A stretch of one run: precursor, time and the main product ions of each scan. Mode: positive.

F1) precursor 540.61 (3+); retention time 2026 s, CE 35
#1 399.36: 4
#2 404.89: 7
#3 475.38: 4
#4 484.37: 4
#5 491.55: 22
#6 497.22: 4
#7 498.12: 4
#8 510.01: 15
#9 519.34: 4
#10 522.31: 4
#11 523.22: 9
#12 525.97: 29
#13 618.48: 4
#14 626.28: 9
#15 680.34: 15
#16 736.75: 100
#17 825.49: 6
#18 1136.77: 4

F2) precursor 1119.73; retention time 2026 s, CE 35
#1 343.78: 37
#2 639.30: 72
#3 672.54: 27
#4 706.36: 68
#5 745.86: 30
#6 795.29: 83
#7 903.52: 30
#8 939.43: 67
#9 957.46: 66
#10 1017.18: 29
#11 1061.87: 35
#12 1101.42: 100

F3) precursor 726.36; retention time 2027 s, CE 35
#1 249.01: 6
#2 251.24: 13
#3 493.47: 30
#4 504.29: 5
#5 523.88: 18
#6 555.41: 15
#7 563.66: 20
#8 569.31: 14
#9 588.66: 16
#10 608.49: 13
#11 609.32: 100
#12 616.23: 9
#13 685.17: 36
#14 687.72: 20
#15 696.57: 31
#16 707.81: 12
#17 708.44: 23
#18 710.19: 28

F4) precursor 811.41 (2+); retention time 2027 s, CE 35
#1 666.07: 8
#2 679.78: 22
#3 680.49: 26
#4 722.65: 13
#5 727.61: 4
#6 736.64: 100
#7 737.44: 20
#8 787.84: 10
#9 788.60: 15
#10 793.17: 9
#11 994.40: 4
#12 1065.47: 6
#13 1066.48: 4
#14 1164.56: 14
#15 1165.56: 11
#16 1166.60: 4
#17 1221.57: 6
#18 1222.51: 5

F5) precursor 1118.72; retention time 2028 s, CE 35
#1 645.99: 8
#2 652.75: 12
#3 658.13: 10
#4 665.29: 5
#5 677.90: 12
#6 794.45: 47
#7 867.71: 10
#8 920.70: 6
#9 956.31: 100
#10 971.89: 10
#11 980.28: 8
#12 987.78: 12
#13 990.29: 12
#14 998.66: 9
#15 1015.70: 8
#16 1027.05: 9
#17 1064.17: 23
#18 1082.42: 7

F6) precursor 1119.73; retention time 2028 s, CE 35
#1 437.06: 17
#2 627.16: 13
#3 787.47: 30
#4 795.42: 100
#5 819.66: 3
#6 842.63: 18
#7 956.05: 29
#8 957.42: 59
#9 989.17: 57
#10 1060.26: 24
#11 1083.21: 33
#12 1119.46: 18

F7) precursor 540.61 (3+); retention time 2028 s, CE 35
#1 259.19: 24
#2 287.32: 27
#3 309.87: 15
#4 318.26: 26
#5 389.43: 20
#6 406.44: 27
#7 439.13: 61
#8 442.28: 16
#9 456.22: 72
#10 497.00: 17
#11 515.24: 24
#12 521.37: 18
#13 522.84: 56
#14 582.77: 31
#15 727.96: 16
#16 736.38: 100
#17 795.55: 21
#18 808.55: 16

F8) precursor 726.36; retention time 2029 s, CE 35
#1 268.02: 8
#2 345.96: 10
#3 384.23: 19
#4 389.46: 9
#5 419.10: 23
#6 491.53: 22
#7 513.12: 11
#8 545.46: 15
#9 583.76: 13
#10 608.45: 29
#11 609.35: 14
#12 667.47: 19
#13 668.64: 6
#14 685.51: 35
#15 700.97: 10
#16 706.89: 10
#17 708.58: 100
#18 710.83: 16

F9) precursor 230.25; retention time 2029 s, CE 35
#1 212.27: 100

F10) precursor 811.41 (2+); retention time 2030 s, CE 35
#1 665.81: 8
#2 666.57: 12
#3 680.12: 76
#4 681.12: 11
#5 722.34: 7
#6 722.98: 17
#7 727.69: 8
#8 736.33: 80
#9 737.00: 100
#10 788.15: 26
#11 788.96: 8
#12 793.60: 11
#13 801.75: 9
#14 1065.50: 11
#15 1164.47: 23
#16 1165.52: 18
#17 1221.54: 9
#18 1222.63: 7

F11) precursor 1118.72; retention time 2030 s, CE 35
#1 486.93: 82
#2 681.06: 18
#3 705.56: 13
#4 721.43: 64
#5 794.45: 43
#6 819.96: 100
#7 909.43: 50
#8 948.75: 36
#9 956.52: 49
#10 971.75: 86
#11 1082.43: 81
#12 1100.76: 32

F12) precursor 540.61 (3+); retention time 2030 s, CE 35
#1 173.36: 59
#2 240.97: 30
#3 259.05: 73
#4 327.46: 31
#5 368.05: 45
#6 376.35: 45
#7 378.14: 28
#8 425.18: 74
#9 442.03: 43
#10 455.53: 93
#11 470.30: 36
#12 481.28: 39
#13 495.51: 40
#14 511.56: 93
#15 513.51: 87
#16 523.36: 100
#17 533.82: 89
#18 736.38: 63

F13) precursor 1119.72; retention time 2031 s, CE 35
#1 423.15: 100
#2 683.13: 55
#3 706.62: 59
#4 818.85: 64
#5 877.29: 46
#6 957.26: 72
#7 1043.72: 54
#8 1076.65: 78
#9 1089.98: 20
#10 1101.81: 59

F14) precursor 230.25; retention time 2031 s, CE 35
#1 212.24: 100

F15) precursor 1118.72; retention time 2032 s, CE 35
#1 339.27: 19
#2 485.43: 47
#3 623.31: 16
#4 661.61: 24
#5 673.06: 31
#6 750.21: 7
#7 794.35: 100
#8 818.70: 31
#9 852.42: 16
#10 892.77: 6
#11 920.63: 43
#12 951.08: 21
#13 956.64: 36
#14 1075.72: 22

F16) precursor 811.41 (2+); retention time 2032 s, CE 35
#1 666.11: 9
#2 680.13: 46
#3 681.06: 15
#4 722.70: 15
#5 727.77: 5
#6 736.63: 100
#7 737.49: 24
#8 788.18: 18
#9 789.06: 4
#10 793.26: 6
#11 793.88: 4
#12 801.76: 4
#13 1065.51: 6
#14 1066.49: 5
#15 1164.56: 14
#16 1165.60: 12
#17 1221.67: 5
#18 1222.67: 5

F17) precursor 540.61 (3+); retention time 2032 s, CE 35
#1 283.11: 6
#2 327.06: 38
#3 332.15: 11
#4 441.07: 5
#5 466.33: 31
#6 468.41: 10
#7 476.30: 5
#8 480.03: 6
#9 482.97: 15
#10 493.97: 5
#11 495.68: 6
#12 497.96: 31
#13 499.21: 13
#14 505.93: 7
#15 511.80: 15
#16 519.81: 16
#17 522.81: 100
#18 736.45: 7

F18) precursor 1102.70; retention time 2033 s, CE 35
#1 339.15: 8
#2 357.22: 10
#3 485.33: 25
#4 486.33: 23
#5 504.21: 8
#6 607.24: 8
#7 608.21: 10
#8 647.32: 30
#9 648.30: 31
#10 665.23: 97
#11 666.39: 100
#12 891.39: 11
#13 892.44: 15
#14 971.48: 9
#15 1043.47: 7
#16 1044.40: 31
#17 1083.68: 10
#18 1084.73: 38

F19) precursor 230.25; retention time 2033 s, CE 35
#1 212.28: 100

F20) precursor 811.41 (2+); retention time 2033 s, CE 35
#1 666.22: 19
#2 680.10: 79
#3 680.94: 15
#4 722.67: 20
#5 736.33: 82
#6 737.00: 100
#7 737.95: 6
#8 788.20: 26
#9 788.96: 8
#10 793.17: 9
#11 793.98: 11
#12 802.06: 7
#13 1065.46: 9
#14 1164.53: 23
#15 1165.58: 17
#16 1166.59: 5
#17 1221.57: 10
#18 1222.57: 5

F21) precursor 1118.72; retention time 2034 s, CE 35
#1 705.27: 8
#2 712.84: 41
#3 794.12: 52
#4 821.41: 78
#5 988.09: 53
#6 1064.41: 28
#7 1100.76: 23
#8 1116.44: 100

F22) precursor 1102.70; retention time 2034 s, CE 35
#1 339.17: 7
#2 485.26: 20
#3 486.32: 18
#4 514.18: 4
#5 607.39: 9
#6 608.32: 6
#7 647.26: 26
#8 648.33: 22
#9 665.30: 100
#10 666.28: 59
#11 891.49: 5
#12 892.40: 15
#13 893.33: 6
#14 971.48: 6
#15 1043.45: 12
#16 1044.44: 17
#17 1083.84: 18
#18 1084.64: 24

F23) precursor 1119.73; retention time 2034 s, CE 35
#1 569.34: 100
#2 608.13: 22
#3 668.64: 17
#4 683.81: 15
#5 706.38: 41
#6 957.64: 33
#7 971.55: 17
#8 1075.84: 24
#9 1083.37: 73
#10 1091.85: 25

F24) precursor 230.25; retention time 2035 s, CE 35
#1 212.31: 100

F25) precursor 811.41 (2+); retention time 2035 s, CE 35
#1 666.12: 11
#2 666.95: 3
#3 679.78: 19
#4 680.47: 36
#5 722.65: 12
#6 728.02: 4
#7 736.61: 100
#8 737.50: 21
#9 787.86: 8
#10 788.60: 12
#11 793.58: 9
#12 994.46: 3
#13 1065.45: 8
#14 1066.54: 5
#15 1164.56: 12
#16 1165.55: 14
#17 1221.52: 4
#18 1222.52: 5

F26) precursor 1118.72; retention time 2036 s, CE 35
#1 488.29: 48
#2 681.74: 80
#3 776.38: 15
#4 794.23: 100
#5 815.08: 88
#6 818.25: 84
#7 835.67: 28
#8 956.49: 20
#9 987.73: 85
#10 1100.42: 61

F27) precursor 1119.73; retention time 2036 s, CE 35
#1 561.69: 15
#2 615.26: 22
#3 668.59: 97
#4 795.26: 10
#5 957.51: 100
#6 962.67: 26
#7 999.54: 53

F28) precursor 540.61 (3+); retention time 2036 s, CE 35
#1 290.75: 43
#2 327.16: 26
#3 433.71: 52
#4 441.63: 31
#5 472.17: 55
#6 475.38: 92
#7 489.12: 46
#8 496.39: 33
#9 512.68: 85
#10 522.46: 61
#11 523.29: 43
#12 524.21: 23
#13 525.69: 94
#14 526.64: 78
#15 560.68: 36
#16 680.09: 100
#17 736.54: 33
#18 1013.59: 38

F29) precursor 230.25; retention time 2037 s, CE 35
#1 212.25: 100

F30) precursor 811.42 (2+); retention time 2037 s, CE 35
#1 665.90: 8
#2 666.62: 10
#3 680.13: 62
#4 680.95: 12
#5 722.84: 19
#6 736.30: 50
#7 737.01: 100
#8 788.14: 18
#9 788.86: 6
#10 793.22: 6
#11 793.85: 7
#12 802.01: 6
#13 1065.44: 9
#14 1066.50: 7
#15 1164.50: 18
#16 1165.57: 15
#17 1221.57: 6
#18 1222.56: 6

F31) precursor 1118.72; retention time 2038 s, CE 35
#1 423.34: 19
#2 609.43: 30
#3 681.51: 16
#4 745.72: 21
#5 806.22: 26
#6 870.43: 10
#7 920.39: 10
#8 956.29: 100
#9 978.37: 21
#10 1004.76: 18
#11 1091.80: 23
#12 1101.65: 45

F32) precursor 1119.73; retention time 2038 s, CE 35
#1 499.23: 31
#2 503.14: 14
#3 519.38: 24
#4 742.10: 24
#5 777.55: 9
#6 910.60: 19
#7 1051.07: 44
#8 1088.19: 58
#9 1091.71: 100

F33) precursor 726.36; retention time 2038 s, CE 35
#1 311.56: 11
#2 319.21: 6
#3 469.17: 11
#4 563.99: 18
#5 587.37: 23
#6 608.69: 100
#7 609.60: 53
#8 653.85: 11
#9 660.02: 14
#10 667.24: 21
#11 668.19: 9
#12 685.53: 4
#13 695.59: 11
#14 698.14: 19
#15 702.65: 13
#16 707.36: 21
#17 708.30: 16
#18 709.31: 6

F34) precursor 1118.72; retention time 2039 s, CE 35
#1 486.09: 32
#2 620.33: 15
#3 681.93: 58
#4 705.44: 98
#5 794.62: 100
#6 902.20: 16
#7 956.32: 70
#8 971.57: 34
#9 1004.09: 52
#10 1008.22: 89
#11 1090.38: 34

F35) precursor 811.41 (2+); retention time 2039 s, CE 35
#1 666.12: 14
#2 666.88: 4
#3 680.16: 46
#4 680.99: 13
#5 722.95: 17
#6 727.83: 6
#7 736.33: 24
#8 737.03: 100
#9 788.23: 18
#10 788.91: 9
#11 793.19: 5
#12 793.97: 8
#13 801.74: 5
#14 1066.49: 7
#15 1164.52: 11
#16 1165.53: 16
#17 1166.54: 4
#18 1222.59: 6

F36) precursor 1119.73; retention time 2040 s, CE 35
#1 486.48: 91
#2 565.17: 44
#3 681.06: 25
#4 722.49: 100
#5 794.52: 75
#6 796.19: 27
#7 821.02: 49
#8 866.78: 47
#9 957.70: 35
#10 1008.49: 44
#11 1076.08: 39
#12 1101.52: 26
#13 1102.46: 28

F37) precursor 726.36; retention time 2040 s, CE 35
#1 310.33: 37
#2 374.22: 40
#3 380.12: 11
#4 411.75: 21
#5 428.63: 18
#6 483.29: 24
#7 514.35: 14
#8 532.97: 14
#9 608.15: 11
#10 609.52: 100
#11 612.59: 30
#12 628.94: 19
#13 649.75: 17
#14 667.34: 13
#15 680.44: 22
#16 685.55: 47
#17 695.91: 17
#18 708.88: 24

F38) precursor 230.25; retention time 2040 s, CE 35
#1 212.29: 100

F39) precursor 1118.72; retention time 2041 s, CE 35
#1 520.49: 7
#2 545.19: 30
#3 602.59: 7
#4 666.36: 14
#5 667.74: 24
#6 740.27: 15
#7 782.68: 15
#8 794.47: 100
#9 1042.71: 29
#10 1075.27: 21

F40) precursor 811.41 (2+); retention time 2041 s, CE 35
#1 666.18: 13
#2 680.11: 48
#3 680.96: 10
#4 722.72: 11
#5 736.61: 100
#6 737.46: 22
#7 788.09: 16
#8 789.04: 5
#9 793.59: 7
#10 801.71: 5
#11 994.46: 3
#12 1065.51: 8
#13 1066.55: 4
#14 1164.50: 15
#15 1165.55: 11
#16 1166.52: 3
#17 1221.53: 6
#18 1222.64: 5

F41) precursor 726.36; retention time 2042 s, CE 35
#1 220.15: 13
#2 315.38: 15
#3 348.57: 9
#4 374.31: 25
#5 378.99: 8
#6 415.58: 11
#7 417.03: 4
#8 432.56: 10
#9 461.03: 4
#10 504.25: 9
#11 545.20: 6
#12 584.00: 6
#13 590.99: 4
#14 608.45: 41
#15 609.42: 100
#16 685.51: 9
#17 706.05: 18
#18 708.35: 47

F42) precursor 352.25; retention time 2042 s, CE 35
#1 166.03: 32
#2 184.10: 100
#3 214.30: 12

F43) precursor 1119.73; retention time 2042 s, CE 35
#1 674.09: 18
#2 877.49: 28
#3 958.39: 36
#4 962.96: 100
#5 1005.16: 38
#6 1008.50: 22
#7 1047.70: 83
#8 1091.86: 26

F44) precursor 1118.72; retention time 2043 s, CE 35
#1 667.77: 45
#2 767.54: 100
#3 795.57: 28
#4 902.30: 52
#5 908.55: 46
#6 971.93: 22
#7 1022.23: 90
#8 1070.57: 15
#9 1075.37: 26

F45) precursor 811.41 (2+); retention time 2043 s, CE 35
#1 666.18: 16
#2 680.16: 57
#3 681.04: 15
#4 722.68: 14
#5 723.43: 5
#6 727.81: 5
#7 736.32: 40
#8 737.05: 100
#9 788.17: 19
#10 788.94: 7
#11 793.36: 12
#12 801.79: 7
#13 1065.48: 7
#14 1066.50: 7
#15 1164.55: 14
#16 1165.58: 16
#17 1221.55: 5
#18 1222.56: 8

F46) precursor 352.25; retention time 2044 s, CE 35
#1 166.07: 29
#2 184.07: 100
#3 214.32: 13

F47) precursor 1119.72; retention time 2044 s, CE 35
#1 763.60: 25
#2 776.56: 31
#3 794.62: 100
#4 796.40: 40
#5 859.76: 51
#6 921.88: 26
#7 929.07: 7
#8 962.77: 40
#9 991.87: 24
#10 1101.82: 21

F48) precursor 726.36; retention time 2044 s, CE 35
#1 374.52: 25
#2 436.55: 18
#3 516.62: 25
#4 564.00: 27
#5 608.44: 64
#6 609.24: 100
#7 611.84: 18
#8 622.61: 34
#9 641.30: 17
#10 662.90: 17
#11 672.76: 28
#12 679.45: 16
#13 685.43: 15
#14 690.49: 20
#15 694.88: 19
#16 703.35: 66
#17 707.65: 55
#18 711.34: 69

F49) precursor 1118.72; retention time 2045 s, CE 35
#1 391.29: 11
#2 839.98: 17
#3 876.56: 13
#4 906.67: 23
#5 956.50: 22
#6 1038.98: 23
#7 1082.48: 35
#8 1100.49: 100

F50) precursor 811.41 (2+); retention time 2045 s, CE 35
#1 666.15: 19
#2 680.15: 62
#3 681.02: 14
#4 722.69: 13
#5 723.45: 5
#6 736.36: 47
#7 736.98: 100
#8 788.23: 22
#9 789.11: 5
#10 793.24: 7
#11 794.04: 8
#12 1065.43: 6
#13 1066.48: 7
#14 1164.57: 12
#15 1165.58: 19
#16 1166.61: 8
#17 1221.60: 8
#18 1222.61: 8

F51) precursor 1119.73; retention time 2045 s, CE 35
#1 367.23: 17
#2 570.24: 35
#3 777.33: 6
#4 801.55: 17
#5 816.52: 35
#6 846.37: 100
#7 914.64: 42
#8 962.56: 16
#9 1055.66: 69
#10 1087.79: 52

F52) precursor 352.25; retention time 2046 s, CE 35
#1 166.15: 30
#2 184.07: 100
#3 214.29: 14

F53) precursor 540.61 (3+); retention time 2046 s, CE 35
#1 161.87: 20
#2 213.37: 19
#3 327.00: 46
#4 364.79: 49
#5 404.37: 41
#6 456.31: 38
#7 465.13: 18
#8 491.34: 45
#9 494.36: 37
#10 494.99: 16
#11 512.26: 42
#12 519.12: 31
#13 523.17: 91
#14 525.49: 52
#15 671.52: 38
#16 710.62: 17
#17 736.58: 100
#18 854.67: 25

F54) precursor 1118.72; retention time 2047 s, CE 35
#1 486.34: 15
#2 648.71: 35
#3 649.34: 37
#4 673.42: 32
#5 794.31: 38
#6 795.52: 92
#7 842.51: 61
#8 953.85: 38
#9 956.65: 100
#10 1038.96: 73
#11 1045.95: 12
#12 1101.44: 16

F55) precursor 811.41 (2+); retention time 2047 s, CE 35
#1 666.07: 10
#2 679.81: 29
#3 680.50: 30
#4 722.70: 12
#5 736.62: 100
#6 737.38: 17
#7 788.16: 19
#8 789.03: 5
#9 793.17: 9
#10 794.06: 4
#11 801.72: 4
#12 1065.53: 8
#13 1066.50: 5
#14 1164.55: 15
#15 1165.57: 10
#16 1166.52: 4
#17 1221.62: 7
#18 1222.71: 4

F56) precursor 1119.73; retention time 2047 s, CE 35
#1 368.55: 14
#2 854.08: 15
#3 870.53: 8
#4 910.72: 33
#5 957.15: 100
#6 962.79: 40
#7 1027.16: 39
#8 1047.55: 23
#9 1061.40: 21
#10 1091.34: 7
#11 1092.07: 28
#12 1101.27: 20

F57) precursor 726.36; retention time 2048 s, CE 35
#1 234.19: 9
#2 375.09: 7
#3 448.30: 9
#4 452.07: 7
#5 507.38: 14
#6 512.78: 8
#7 564.61: 8
#8 608.25: 7
#9 609.21: 100
#10 633.41: 8
#11 650.31: 11
#12 651.49: 18
#13 661.75: 13
#14 679.85: 8
#15 685.56: 17
#16 689.27: 6
#17 691.27: 12
#18 707.60: 15

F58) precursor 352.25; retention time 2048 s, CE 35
#1 166.08: 27
#2 184.06: 100
#3 214.38: 10

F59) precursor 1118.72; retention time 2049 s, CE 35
#1 484.94: 9
#2 609.31: 35
#3 794.30: 100
#4 838.55: 62
#5 949.12: 31
#6 956.42: 69

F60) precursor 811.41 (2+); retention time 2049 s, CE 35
#1 666.24: 16
#2 680.20: 59
#3 681.10: 11
#4 722.76: 14
#5 723.46: 6
#6 728.18: 6
#7 736.30: 23
#8 736.99: 100
#9 788.19: 11
#10 788.94: 10
#11 793.24: 6
#12 793.87: 4
#13 801.78: 5
#14 1065.50: 7
#15 1066.56: 7
#16 1164.54: 13
#17 1165.55: 17
#18 1222.54: 8

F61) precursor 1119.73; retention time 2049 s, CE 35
#1 374.26: 26
#2 422.25: 54
#3 779.38: 12
#4 799.82: 27
#5 866.44: 34
#6 957.34: 100
#7 1033.84: 77
#8 1059.98: 68

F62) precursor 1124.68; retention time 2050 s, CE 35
#1 994.65: 5
#2 995.72: 6
#3 1038.75: 3
#4 1065.68: 65
#5 1066.65: 100
#6 1096.76: 4
#7 1105.65: 15
#8 1106.64: 25

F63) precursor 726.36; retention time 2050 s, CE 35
#1 220.05: 6
#2 347.26: 12
#3 393.25: 6
#4 437.42: 7
#5 530.66: 8
#6 604.34: 8
#7 608.44: 11
#8 609.37: 100
#9 627.12: 12
#10 629.39: 9
#11 658.52: 5
#12 679.44: 9
#13 682.75: 13
#14 685.69: 6
#15 693.27: 18
#16 694.80: 16
#17 707.56: 13
#18 708.56: 15

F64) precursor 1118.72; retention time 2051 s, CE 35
#1 647.29: 53
#2 779.39: 37
#3 794.41: 23
#4 797.89: 18
#5 916.67: 26
#6 956.48: 7
#7 976.64: 100
#8 1061.85: 10

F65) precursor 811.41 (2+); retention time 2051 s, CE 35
#1 666.12: 15
#2 680.13: 52
#3 681.02: 10
#4 722.28: 6
#5 723.03: 12
#6 728.46: 5
#7 736.64: 100
#8 737.45: 24
#9 787.74: 6
#10 788.55: 20
#11 793.59: 8
#12 801.74: 6
#13 1065.50: 7
#14 1066.52: 6
#15 1164.52: 13
#16 1165.52: 13
#17 1221.70: 6
#18 1222.60: 6

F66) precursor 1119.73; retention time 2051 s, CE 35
#1 795.49: 76
#2 818.34: 82
#3 843.90: 99
#4 877.58: 28
#5 1021.58: 39
#6 1101.41: 100

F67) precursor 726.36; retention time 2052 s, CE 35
#1 299.31: 10
#2 383.10: 8
#3 418.42: 8
#4 496.03: 7
#5 560.49: 9
#6 565.38: 9
#7 609.21: 100
#8 610.29: 6
#9 625.53: 24
#10 628.57: 6
#11 632.69: 8
#12 666.32: 6
#13 672.57: 9
#14 692.32: 6
#15 703.12: 23
#16 705.16: 7
#17 707.52: 15
#18 708.70: 28

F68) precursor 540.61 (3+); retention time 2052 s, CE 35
#1 456.34: 3
#2 491.17: 9
#3 491.77: 7
#4 497.88: 8
#5 509.37: 5
#6 523.14: 5
#7 680.17: 8
#8 736.68: 100
#9 1066.83: 3

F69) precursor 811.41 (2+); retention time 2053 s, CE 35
#1 666.18: 12
#2 680.13: 52
#3 681.02: 8
#4 722.72: 13
#5 723.41: 4
#6 736.69: 100
#7 737.55: 21
#8 788.21: 19
#9 788.97: 6
#10 793.14: 4
#11 793.87: 9
#12 801.88: 4
#13 1065.49: 7
#14 1066.60: 6
#15 1164.47: 14
#16 1165.53: 13
#17 1221.55: 4
#18 1222.54: 5

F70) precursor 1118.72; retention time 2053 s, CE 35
#1 673.55: 20
#2 682.15: 13
#3 775.55: 35
#4 794.10: 7
#5 876.54: 55
#6 880.45: 26
#7 941.51: 13
#8 990.11: 100

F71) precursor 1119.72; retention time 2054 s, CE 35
#1 323.89: 4
#2 517.22: 14
#3 633.40: 31
#4 650.52: 8
#5 658.43: 13
#6 777.07: 24
#7 853.53: 13
#8 965.05: 21
#9 1045.04: 100
#10 1061.61: 17
#11 1075.36: 10

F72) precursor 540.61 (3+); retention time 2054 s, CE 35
#1 227.31: 39
#2 309.78: 14
#3 327.11: 43
#4 390.08: 23
#5 422.35: 30
#6 424.50: 52
#7 447.39: 18
#8 494.57: 19
#9 495.25: 18
#10 497.37: 42
#11 509.13: 15
#12 517.76: 27
#13 521.30: 18
#14 522.99: 48
#15 537.17: 38
#16 736.46: 100
#17 772.57: 23
#18 801.58: 17

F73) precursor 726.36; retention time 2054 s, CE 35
#1 271.38: 21
#2 319.45: 13
#3 401.40: 17
#4 424.23: 12
#5 448.49: 11
#6 469.99: 15
#7 486.52: 22
#8 549.35: 11
#9 578.46: 10
#10 608.64: 49
#11 609.35: 100
#12 639.30: 9
#13 685.25: 25
#14 703.12: 10
#15 707.21: 16
#16 708.35: 60
#17 709.71: 10
#18 710.94: 20

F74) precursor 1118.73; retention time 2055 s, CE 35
#1 453.31: 25
#2 455.52: 18
#3 667.23: 22
#4 826.55: 8
#5 867.28: 38
#6 889.98: 73
#7 1008.40: 14
#8 1042.67: 100
